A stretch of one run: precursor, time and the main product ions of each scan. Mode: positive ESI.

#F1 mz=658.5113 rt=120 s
 mass/charge         Int.
=========================
    658.5117          100
    641.4866            4
    617.1807           10
    616.1816            3
    557.1596            1
    459.2799           20
    451.2179            2
    415.2534            1
    221.1352            1
    177.1127            3
    133.0850            4
     89.0603            2

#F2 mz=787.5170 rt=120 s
 mass/charge         Int.
=========================
    787.5151           41
    727.2906            4
    533.3397           51
    532.3350          100
    492.2324            8
    491.2382            6
    473.2630           21
    436.1719           10
    435.1695           12

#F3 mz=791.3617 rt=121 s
 mass/charge         Int.
=========================
    791.3638           76
    731.2317            4
    532.3463            6
    513.2145           93
    457.1522          100
    301.1430            7

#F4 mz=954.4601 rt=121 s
 mass/charge         Int.
=========================
    674.2274           39
    616.1757          100
    532.3364            7

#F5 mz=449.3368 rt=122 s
 mass/charge         Int.
=========================
    449.3366          100
    447.8104            7
    389.2601            2
    389.1982            8
    301.1413            7
    171.1469            8
    153.0993            5
     59.0625           33

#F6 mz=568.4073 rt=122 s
 mass/charge         Int.
=========================
    568.4061           15
    510.3550          100
    492.3419            8
    184.0728           12

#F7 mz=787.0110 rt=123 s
 mass/charge         Int.
=========================
    787.0097           24
    533.3343            5
    532.3366          100
    510.3572            8
    473.2646           19

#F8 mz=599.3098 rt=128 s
 mass/charge         Int.
=========================
    599.3076          100
    531.2729           52
    470.2262            6
    397.2026            6
    307.1141            3
    263.1254            5
    219.1736           15
    133.0650            2
    119.0860           12
    111.0916            2
     69.0469            7

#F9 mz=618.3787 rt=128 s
 mass/charge         Int.
=========================
    618.3760          100
    616.4121            2
    531.2687            4
     88.1131           40

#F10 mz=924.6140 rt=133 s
 mass/charge         Int.
=========================
    924.6218            9
    531.2761            6
    394.3522          100
    377.3253           59
    195.1220           25

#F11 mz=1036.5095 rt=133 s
 mass/charge         Int.
=========================
   1036.5107           54
    548.3000           53
    531.2737          100
    397.2021            5

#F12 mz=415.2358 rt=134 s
 mass/charge         Int.
=========================
    355.2179           30
    313.2054            4
    295.1943          100
    119.0855           13

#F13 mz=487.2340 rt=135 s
 mass/charge         Int.
=========================
    487.2327          100
    446.1232            2
    443.2513            1
    431.1871            1
    427.2285            1
    353.1150            1
    341.3039            1
    281.1263            1
    281.0691           16
    235.1102           20
    217.0980           10
    209.0836            1
    151.0503            4
    149.0356            1
    146.9808            1

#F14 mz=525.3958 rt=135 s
 mass/charge         Int.
=========================
    507.3604           13
    198.0884            4
    185.0758           27
    184.0730          100

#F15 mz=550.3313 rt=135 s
 mass/charge         Int.
=========================
    533.2810          100
    399.2057            6
    264.1308            4
    120.0887            9
    119.0853           19

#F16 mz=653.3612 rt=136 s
 mass/charge         Int.
=========================
    653.3530           45
    616.1784           23
    615.1763           10
    612.4637           32
    593.4550            4
    593.4029            7
    552.4392          100
    551.4341           20
    397.2737            5
    356.2101            9
    355.2104            5
    313.2045            5
    296.1957           38
    295.1961           50
    123.0918           16

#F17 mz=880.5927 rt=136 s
 mass/charge         Int.
=========================
    880.5991           42
    863.6274            5
    836.4090            5
    820.5656           50
    624.1938           10
    624.1630            7
    623.1796            4
    548.2974           36
    546.3715            7
    546.3345            8
    531.2765          100
    350.3286            8
    333.3028           11
    151.0945            6

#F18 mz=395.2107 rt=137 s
 mass/charge         Int.
=========================
    378.3289          100
    377.3144            6
    377.2013           12
    354.2327           29
    354.1927            8
    335.1896            6
    313.1670           26
    295.1942           45
    196.1247           49
    195.1214           72
    177.1093            4
    151.0976            6
    133.0851           17
     90.0617            4
     89.0593           13

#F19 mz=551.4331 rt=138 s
 mass/charge         Int.
=========================
    551.4307          100
    534.2836           51
    533.2189            6
    313.2026            5
    295.1940           99
    184.0720           10
    120.0867            5
    119.0862            7

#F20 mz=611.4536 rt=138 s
 mass/charge         Int.
=========================
    611.4565           28
    551.4349           92
    524.3710           53
    506.3678            4
    355.2165            7
    313.2040            5
    295.1951          100
    184.0734            8

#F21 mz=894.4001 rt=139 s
 mass/charge         Int.
=========================
    894.3993          100
    656.1669           11
    638.1584           70
    616.1752            3
    594.1678            9
    521.1396            4

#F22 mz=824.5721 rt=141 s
 mass/charge         Int.
=========================
    824.5751          100
    568.3375            7
    546.3510           72
    487.2836           11
    465.2375           15

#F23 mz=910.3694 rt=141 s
 mass/charge         Int.
=========================
    910.3750          100
    862.4370            2
    745.4718            1
    672.1597            3
    672.1240            3
    654.1295           31
    632.1806            2
    631.2295            2
    616.1716            4
    610.1790            1
    610.1517            2
    555.2597            2
    554.2426            2
    547.3524            3
    546.3568           12
    524.3979            2
    524.3698            2
    487.2767            3

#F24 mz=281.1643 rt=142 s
 mass/charge         Int.
=========================
    281.1646           32
    207.0915           19
    206.0881           10
    151.0268          100
    150.0261           78
    149.0220           68
    122.0325            6
    121.0266            6

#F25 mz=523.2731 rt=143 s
 mass/charge         Int.
=========================
    523.2712          100
    521.6281            4
    506.3629            1
    506.3518            1
    505.3377            1
    505.3146            1
    463.2420            1
    403.2098            1
    331.1524            1
    331.1437            2
    223.1511            1
    185.0748            2
    184.0722            7
    104.1031            1
     86.0943            1
     59.0617            9

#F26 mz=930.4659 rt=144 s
 mass/charge         Int.
=========================
    930.4727           25
    674.2322           33
    616.1766          100

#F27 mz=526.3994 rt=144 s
 mass/charge         Int.
=========================
    524.7015            8
    508.3665           85
    343.3076            6
    186.0772           33
    185.0759           45
    184.0729          100
    124.9987            5
    105.1105           10
    104.1068           26
     86.0962            4

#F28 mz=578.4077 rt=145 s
 mass/charge         Int.
=========================
    522.3558          100
    520.3309            5
    504.3409            8
    184.0732           18
    104.1081            4

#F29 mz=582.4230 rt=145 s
 mass/charge         Int.
=========================
    582.4250           14
    524.3705          100
    506.3613            8
    184.0732           10

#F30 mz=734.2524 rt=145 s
 mass/charge         Int.
=========================
    734.2476           13
    674.2263           25
    616.1780          100

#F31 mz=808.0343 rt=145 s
 mass/charge         Int.
=========================
    808.0347           26
    546.3522          100
    487.2757           18

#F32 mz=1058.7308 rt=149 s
 mass/charge         Int.
=========================
   1048.7371            4
   1047.7334          100
    546.3530           41
    526.3672            4
    525.3673            5
    524.3705           27

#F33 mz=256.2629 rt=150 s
 mass/charge         Int.
=========================
    256.2625          100
    239.1346           14
    214.1627            2
    214.1130            1
    172.1742            1
    163.0735           18
    154.9782            3
    130.1174            1
    127.0862            4
    116.1080            1
    113.9487            2
    105.0341            5
    102.0877            1
     85.0407            1
     84.0825            1
     77.0404            1
     59.0517            1
     57.0757            1

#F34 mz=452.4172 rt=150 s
 mass/charge         Int.
=========================
    435.3682           48
    239.1489          100
    177.1112            6
    133.0856           22
     89.0607           12

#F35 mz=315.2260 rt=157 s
 mass/charge         Int.
=========================
    315.2245          100
    298.2394            6
    280.2392            7
    203.1044            2
    199.1393            2
    150.0239            7
    149.0238            1
    112.0361            2
     98.9760            1
     97.1006            1
     91.0527            3
     88.1139            1
     59.0627            5

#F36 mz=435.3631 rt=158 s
 mass/charge         Int.
=========================
    418.2220           45
    417.3370           75
    394.3167           44
    379.1269           43
    375.2694           43
    375.2442          100
    371.2767           28
    347.0779           55
    239.1562           86
    239.1439           34
    239.1381           23
    229.0040           78
    183.0342           30
    147.0129           54
    117.0134           32
     89.0609           31
     88.1142           69
     59.0724            6

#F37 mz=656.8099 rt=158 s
 mass/charge         Int.
=========================
    656.8092           21
    654.3308            8
    640.3092            9
    639.3105          100
    637.3054           64
    583.2481           34
    582.2421            7
    581.2435           19
    527.1863            7

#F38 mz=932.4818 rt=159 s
 mass/charge         Int.
=========================
    932.4835           18
    654.3316           58
    637.3054          100
    581.2410            9

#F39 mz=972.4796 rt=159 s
 mass/charge         Int.
=========================
    972.4788           33
    654.3293           36
    638.3082            7
    637.3036          100
    581.2414           11

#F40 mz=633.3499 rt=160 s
 mass/charge         Int.
=========================
    616.1735          100
    615.1776            6
    571.1777            6
    560.1429            4
    531.2753            6
    498.1500           10
    103.0875            5
    102.1274            7

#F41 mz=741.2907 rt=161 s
 mass/charge         Int.
=========================
    741.2899          100
    659.2841           81

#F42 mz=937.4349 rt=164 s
 mass/charge         Int.
=========================
    937.4391           99
    659.2858          100
    301.1408           40

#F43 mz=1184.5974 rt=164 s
 mass/charge         Int.
=========================
   1184.5977           61
    654.3292            6
    637.3038           14
    548.2993           10
    531.2733          100
    397.2001            5

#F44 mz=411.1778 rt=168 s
 mass/charge         Int.
=========================
    393.3015            8
    370.2794            6
    370.2445           23
    328.2266            7
    310.2114          100
    310.1796            9
    309.2104           36
    286.8642           11
    277.1093           17
    261.1187            9
    243.1013            8
    215.1112            8
    213.0849            8
    133.0911            6
    133.0645           53
    123.0786            6
    105.0693            7
     59.0617           32

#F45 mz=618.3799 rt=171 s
 mass/charge         Int.
=========================
    618.3714          100
    559.1716            6
    558.1722            2
    531.2700            5
     88.1125           25
     88.0763            1

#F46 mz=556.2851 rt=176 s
 mass/charge         Int.
=========================
    539.2547          100
    483.1929            9
    231.0768            4
    159.0797           15

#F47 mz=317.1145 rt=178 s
 mass/charge         Int.
=========================
    317.1112          100
    300.2625            3
    299.1617            3
    298.9561            1
    282.2443            5
    282.1705            4
    281.2407            2
    258.2473            4
    256.9626           22
    216.0725            1
    214.9522            2
    210.9914            2
    175.0004            1
    156.0701            1
    154.9370            2
    128.9522            3
     98.9724            2
     59.0593            1

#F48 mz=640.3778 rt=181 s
 mass/charge         Int.
=========================
    640.3737          100
    599.1693           22
    543.1146            9
    543.0857            3
    543.0718            9
    102.1301           28
     88.1170            4

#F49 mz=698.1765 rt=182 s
 mass/charge         Int.
=========================
    698.1790           59
    656.1633            8
    638.1574          100
    594.1688           18
    521.1400           10

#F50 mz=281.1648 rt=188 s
 mass/charge         Int.
=========================
    281.1644           31
    207.0899           15
    206.0876           10
    205.0852            7
    151.0281          100
    150.0266           80
    149.0233           56
    121.0286            5

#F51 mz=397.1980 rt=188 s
 mass/charge         Int.
=========================
    379.3044           40
    285.1577           35
    263.1197           50
    133.0702           47
    128.9556           23
    119.0892           67
    119.0812           22
    119.0252          100
     83.0472           70
     69.0311           26

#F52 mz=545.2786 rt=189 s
 mass/charge         Int.
=========================
    545.2794           95
    528.3809            8
    482.9143           10
    435.1681          100
    397.1996           19
    379.1092           38
    267.1702            8
    267.1244           12
    260.9891            8
    229.0018           41
    183.0431           17
    164.9189            5
    133.0995            8
    119.0897            9
     59.0637            5

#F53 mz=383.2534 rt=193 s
 mass/charge         Int.
=========================
    383.2544           56
    341.2370            6
    323.2243          100
    301.1393            8

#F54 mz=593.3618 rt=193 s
 mass/charge         Int.
=========================
    593.3620          100
    591.4834            3
    576.4866            3
    576.4568            2
    576.3463            3
    558.4732            2
    558.4319            2
    537.2900            2
    475.2972           16
    419.2318           17
    363.1728           23
    307.1085            7
    277.2156            2
    251.0477            4

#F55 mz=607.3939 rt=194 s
 mass/charge         Int.
=========================
    607.3918           46
    341.2327            5
    329.2423           28
    323.2248          100
    301.1388           42

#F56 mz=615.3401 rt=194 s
 mass/charge         Int.
=========================
    615.3403          100
    613.3871            1
    598.3655            1
    556.1784            3
    555.1630            1
    497.2784            5
    441.2169            1
    335.2266            1

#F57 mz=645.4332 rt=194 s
 mass/charge         Int.
=========================
    645.4309           21
    367.2796           14
    301.1405          100

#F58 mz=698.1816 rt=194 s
 mass/charge         Int.
=========================
    698.1790           66
    656.1716           10
    656.1466            4
    638.1548          100
    594.1622           13
    521.1370           13

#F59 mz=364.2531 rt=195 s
 mass/charge         Int.
=========================
    364.2553            9
    347.3058           45
    346.3050            4
    329.2953           66
    327.2906            6
    323.2258          100
    255.2590            9

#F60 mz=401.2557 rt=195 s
 mass/charge         Int.
=========================
    384.3689            5
    384.3205            7
    383.3236            9
    383.3154            5
    383.2443           14
    343.1966            7
    341.2324            5
    341.0916            5
    327.1724           20
    324.2355            8
    323.2267          100
    265.0644            4
    240.2265           13

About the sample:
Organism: Mus musculus
Run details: strain: C57BL/6; time: 24 weeks of age; treatment: control diet; material: plasma
Study: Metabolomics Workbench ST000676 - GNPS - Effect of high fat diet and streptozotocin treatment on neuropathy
